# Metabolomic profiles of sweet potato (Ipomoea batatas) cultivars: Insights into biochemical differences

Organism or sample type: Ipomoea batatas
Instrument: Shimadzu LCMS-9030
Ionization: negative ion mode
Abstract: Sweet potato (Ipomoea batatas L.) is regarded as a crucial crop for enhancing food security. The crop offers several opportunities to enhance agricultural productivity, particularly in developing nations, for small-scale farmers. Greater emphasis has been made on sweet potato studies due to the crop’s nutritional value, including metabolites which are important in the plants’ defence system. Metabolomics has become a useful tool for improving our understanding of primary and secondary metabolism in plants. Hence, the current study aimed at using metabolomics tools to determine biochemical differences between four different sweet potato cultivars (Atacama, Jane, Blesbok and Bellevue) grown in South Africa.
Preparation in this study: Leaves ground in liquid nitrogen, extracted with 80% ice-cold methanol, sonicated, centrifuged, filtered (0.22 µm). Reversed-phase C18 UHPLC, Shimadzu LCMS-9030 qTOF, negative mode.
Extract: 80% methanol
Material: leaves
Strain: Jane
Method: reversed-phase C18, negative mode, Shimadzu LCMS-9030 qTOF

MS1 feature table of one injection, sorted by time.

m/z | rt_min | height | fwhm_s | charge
651.4611 | 8.57 | 2.1e3 | 4 | 1
130.9438 | 8.58 | 2.4e3 | 147 | -
281.2489 | 8.58 | 1.3e3 | 11 | -
585.2435 | 8.58 | 2.6e3 | 11 | -
653.2309 | 8.58 | 1.2e3 | 9 | -
650.4600 | 8.58 | 3.5e3 | 4 | -
316.9484 | 8.58 | 1.2e3 | 9 | -
470.1983 | 8.59 | 1.9e3 | 10 | -
431.1958 | 8.59 | 1.9e3 | 9 | 1
112.9852 | 8.59 | 1.5e3 | 18 | -
281.1848 | 8.59 | 2.4e3 | 4 | -
412.1929 | 8.59 | 2.3e3 | 12 | -
402.1640 | 8.60 | 2.4e3 | 6 | 1
248.9606 | 8.60 | 1.3e3 | 9 | -
449.4127 | 8.60 | 2.8e3 | 5 | -
569.2271 | 8.62 | 1.2e3 | 10 | -
281.1773 | 8.65 | 2.1e3 | 2 | -
449.3815 | 8.71 | 1.3e3 | 7 | -
450.3857 | 8.71 | 1.3e3 | 5 | -
968.3910 | 8.72 | 1.6e3 | 11 | -
964.3951 | 8.73 | 3.8e3 | 10 | -
966.3928 | 8.73 | 3.2e3 | 10 | -
480.3107 | 8.73 | 2.6e3 | 11 | -
960.3993 | 8.73 | 1.7e3 | 9 | -
962.3968 | 8.73 | 3.0e3 | 10 | -
998.3737 | 8.73 | 1.9e3 | 9 | -
764.5290 | 8.73 | 1.2e3 | 9 | -
766.5285 | 8.74 | 1.4e3 | 8 | -
281.1847 | 8.74 | 1.0e3 | 1 | -
515.3543 | 8.77 | 1.5e3 | 10 | -
473.1589 | 8.86 | 1.1e3 | 1 | -
341.3064 | 8.90 | 1.3e3 | 3 | -
409.2307 | 8.92 | 1.2e3 | 1 | -
709.3375 | 8.94 | 3.0e3 | 13 | 1
606.2815 | 8.95 | 3.2e3 | 5 | -
476.2872 | 9.01 | 2.3e3 | 13 | -
531.2435 | 9.02 | 2.1e3 | 6 | 1
467.2942 | 9.04 | 1.7e3 | 6 | 1
517.2936 | 9.05 | 2.2e3 | 10 | 1
536.3891 | 9.08 | 1.9e3 | 95 | -
461.3277 | 9.10 | 1.6e3 | 6 | -
387.2908 | 9.16 | 2.3e3 | 6 | -
981.5814 | 9.16 | 1.2e3 | 6 | -
609.3943 | 9.32 | 3.1e3 | 8 | 1
611.3921 | 9.34 | 1.5e3 | 6 | -
915.6024 | 9.39 | 1.1e3 | 7 | -
961.6120 | 9.42 | 1.7e3 | 9 | -
356.3256 | 9.43 | 3.4e3 | 6 | -
423.3098 | 9.44 | 1.6e3 | 5 | -
831.5047 | 9.48 | 2.5e3 | 36 | 1
711.5162 | 9.50 | 1.1e3 | 2 | -
746.4998 | 9.50 | 1.6e3 | 6 | -
757.5316 | 9.51 | 1.6e3 | 5 | -
710.5228 | 9.51 | 1.3e3 | 5 | -
756.5286 | 9.52 | 3.2e3 | 6 | -
980.5682 | 9.55 | 1.1e3 | 6 | 1
413.3065 | 9.56 | 1.8e3 | 6 | -
608.4261 | 9.56 | 3.6e3 | 9 | -
597.3941 | 9.56 | 3.5e3 | 7 | -
598.3970 | 9.57 | 1.6e3 | 6 | -
979.5657 | 9.57 | 1.7e3 | 7 | -
599.3933 | 9.57 | 1.6e3 | 6 | -
457.3726 | 9.59 | 4.1e3 | 81 | -
662.2808 | 9.60 | 1.6e3 | 62 | -
451.2838 | 9.63 | 3.9e3 | 12 | -
411.2213 | 9.67 | 1.1e3 | 4 | -
458.3755 | 9.69 | 1.6e3 | 45 | -
661.2773 | 9.73 | 4.1e3 | 108 | -
833.5190 | 9.74 | 2.2e3 | 40 | 1
776.5542 | 9.75 | 1.2e3 | 11 | -
633.4382 | 9.86 | 1.3e3 | 7 | -
478.3029 | 9.90 | 1.2e3 | 9 | -
477.2995 | 9.91 | 3.7e3 | 16 | -
452.2873 | 9.92 | 1.1e3 | 7 | -
787.5026 | 9.92 | 1.3e3 | 7 | 1
833.6211 | 9.96 | 2.0e3 | 12 | -
439.3223 | 9.97 | 1.5e3 | 6 | -
832.6176 | 9.98 | 3.7e3 | 14 | -
786.6120 | 9.98 | 2.6e3 | 14 | 1
919.5663 | 10.02 | 1.9e3 | 7 | 1
676.3613 | 10.02 | 1.1e3 | 5 | -
824.5888 | 10.02 | 1.4e3 | 14 | -
918.5643 | 10.03 | 2.8e3 | 10 | -
823.5916 | 10.03 | 1.4e3 | 12 | -
822.5887 | 10.04 | 2.9e3 | 16 | -
658.3557 | 10.06 | 1.1e3 | 7 | 1
675.3582 | 10.07 | 1.5e3 | 6 | -
369.3377 | 10.08 | 1.1e3 | 7 | -
614.4110 | 10.09 | 1.8e3 | 10 | -
549.4021 | 10.12 | 1.9e3 | 82 | -
974.5552 | 10.13 | 1.9e3 | 7 | -
973.5536 | 10.15 | 4.2e3 | 7 | -
621.3067 | 10.19 | 1.2e3 | 7 | -
587.3302 | 10.21 | 1.9e3 | 6 | 1
311.2019 | 10.21 | 1.8e3 | 112 | -
586.3319 | 10.22 | 3.0e3 | 9 | -
433.3459 | 10.24 | 2.9e3 | 18 | -
446.3770 | 10.26 | 2.5e3 | 6 | 1
459.3489 | 10.27 | 2.3e3 | 6 | 1
851.6230 | 10.27 | 1.3e3 | 14 | -
669.4516 | 10.28 | 1.9e3 | 57 | -
946.5953 | 10.28 | 1.4e3 | 17 | -
814.6431 | 10.28 | 2.2e3 | 14 | -
852.6198 | 10.29 | 1.2e3 | 16 | -
860.6488 | 10.30 | 3.4e3 | 17 | -
850.6198 | 10.30 | 2.3e3 | 14 | -
815.6471 | 10.30 | 1.3e3 | 17 | -
758.6904 | 10.31 | 1.4e3 | 3 | -
831.4812 | 10.33 | 2.0e3 | 13 | 1
813.4670 | 10.33 | 1.4e3 | 13 | 1
775.5342 | 10.34 | 2.7e3 | 12 | -
761.5536 | 10.34 | 2.1e3 | 14 | -
810.5156 | 10.34 | 3.0e3 | 16 | -
808.5364 | 10.34 | 2.6e3 | 11 | -
842.4957 | 10.34 | 1.4e3 | 12 | -
812.4640 | 10.35 | 2.4e3 | 14 | -
827.5355 | 10.35 | 2.6e3 | 14 | -
776.5372 | 10.36 | 1.2e3 | 11 | -
811.5192 | 10.36 | 1.5e3 | 12 | -
816.5027 | 10.36 | 1.3e3 | 13 | -
809.5398 | 10.38 | 1.3e3 | 10 | -
861.6527 | 10.38 | 1.7e3 | 19 | -
758.6901 | 10.40 | 1.2e3 | 5 | -
759.6932 | 10.41 | 1.5e3 | 3 | -
758.7265 | 10.42 | 2.3e3 | 4 | -
712.6896 | 10.42 | 1.1e3 | 4 | -
830.4744 | 10.43 | 2.5e3 | 15 | -
758.7087 | 10.43 | 3.0e3 | 1 | -
712.6771 | 10.45 | 1.1e3 | 2 | -
759.6972 | 10.45 | 1.4e3 | 2 | -
759.7319 | 10.46 | 1.4e3 | 1 | -
758.6895 | 10.50 | 1.2e3 | 3 | -
759.7109 | 10.51 | 1.2e3 | 3 | -
817.5106 | 10.52 | 1.1e3 | 9 | 1
415.3225 | 10.54 | 1.2e3 | 6 | -
821.5341 | 10.60 | 1.2e3 | 7 | -
809.4989 | 10.61 | 1.6e3 | 7 | -
713.5143 | 10.70 | 1.6e3 | 25 | -
789.5177 | 10.72 | 2.9e3 | 7 | 1
987.6279 | 10.79 | 1.1e3 | 11 | -
441.3380 | 10.80 | 2.3e3 | 7 | -
384.3572 | 10.91 | 1.2e3 | 8 | -
738.5539 | 10.92 | 1.1e3 | 8 | -
784.5596 | 10.94 | 2.4e3 | 9 | -
383.3533 | 10.94 | 3.6e3 | 9 | -
785.5632 | 10.96 | 1.3e3 | 7 | -
774.5306 | 10.96 | 1.1e3 | 8 | -
819.5281 | 11.00 | 3.7e3 | 8 | 1
984.6005 | 11.03 | 1.3e3 | 9 | -
705.4516 | 11.03 | 2.0e3 | 19 | -
671.4661 | 11.03 | 1.6e3 | 28 | -
983.5962 | 11.04 | 1.9e3 | 7 | -
760.5593 | 11.04 | 1.2e3 | 10 | -
695.4668 | 11.06 | 1.7e3 | 19 | -
742.5486 | 11.08 | 1.8e3 | 7 | -
442.3414 | 11.11 | 1.1e3 | 7 | -
441.3380 | 11.13 | 2.7e3 | 8 | -
134.8943 | 11.27 | 1.7e3 | 12 | -
242.9437 | 11.38 | 1.1e3 | 7 | -
174.9558 | 11.40 | 2.6e3 | 20 | -
170.8330 | 11.49 | 1.5e3 | 19 | -
168.8359 | 11.49 | 1.1e3 | 3 | -
172.8306 | 11.50 | 1.3e3 | 19 | -
162.8388 | 11.55 | 1.7e3 | 7 | -
160.8417 | 11.55 | 1.6e3 | 10 | -
170.8706 | 11.59 | 1.2e3 | 31 | -
320.8864 | 11.62 | 1.9e3 | 18 | -
221.9469 | 11.64 | 1.8e3 | 19 | -
466.8172 | 11.65 | 1.2e3 | 10 | -
470.8263 | 11.67 | 1.5e3 | 15 | -
328.8291 | 11.69 | 1.6e3 | 19 | -
322.8798 | 11.70 | 2.8e3 | 17 | -
338.8727 | 11.71 | 1.9e3 | 6 | -
312.8520 | 11.71 | 1.7e3 | 17 | -
136.9094 | 11.71 | 1.6e3 | 27 | -
309.8654 | 11.72 | 1.3e3 | 12 | -
334.8638 | 11.72 | 1.3e3 | 17 | -
338.8681 | 11.73 | 2.4e3 | 9 | -
472.8340 | 11.73 | 1.8e3 | 21 | -
240.9107 | 11.73 | 1.1e3 | 30 | -
318.7988 | 11.74 | 1.1e3 | 20 | -
180.8994 | 11.74 | 2.7e3 | 28 | -
410.8041 | 11.74 | 2.7e3 | 17 | -
264.8744 | 11.74 | 1.6e3 | 26 | -
406.8603 | 11.74 | 1.2e3 | 14 | -
376.8512 | 11.75 | 1.5e3 | 21 | -
342.8206 | 11.76 | 2.0e3 | 22 | -
414.7549 | 11.76 | 1.4e3 | 16 | -
335.8622 | 11.76 | 1.3e3 | 18 | -
424.8187 | 11.76 | 1.5e3 | 2 | -
316.8016 | 11.76 | 1.3e3 | 19 | -
262.8583 | 11.77 | 2.1e3 | 19 | -
484.8032 | 11.77 | 1.5e3 | 13 | -
310.8637 | 11.78 | 1.5e3 | 21 | -
178.9775 | 11.78 | 1.1e3 | 16 | -
554.7202 | 11.78 | 2.5e3 | 13 | -
134.8650 | 11.78 | 1.9e3 | 34 | -
298.8351 | 11.79 | 3.5e3 | 17 | -
404.8467 | 11.79 | 1.3e3 | 19 | -
300.8325 | 11.80 | 1.7e3 | 17 | -
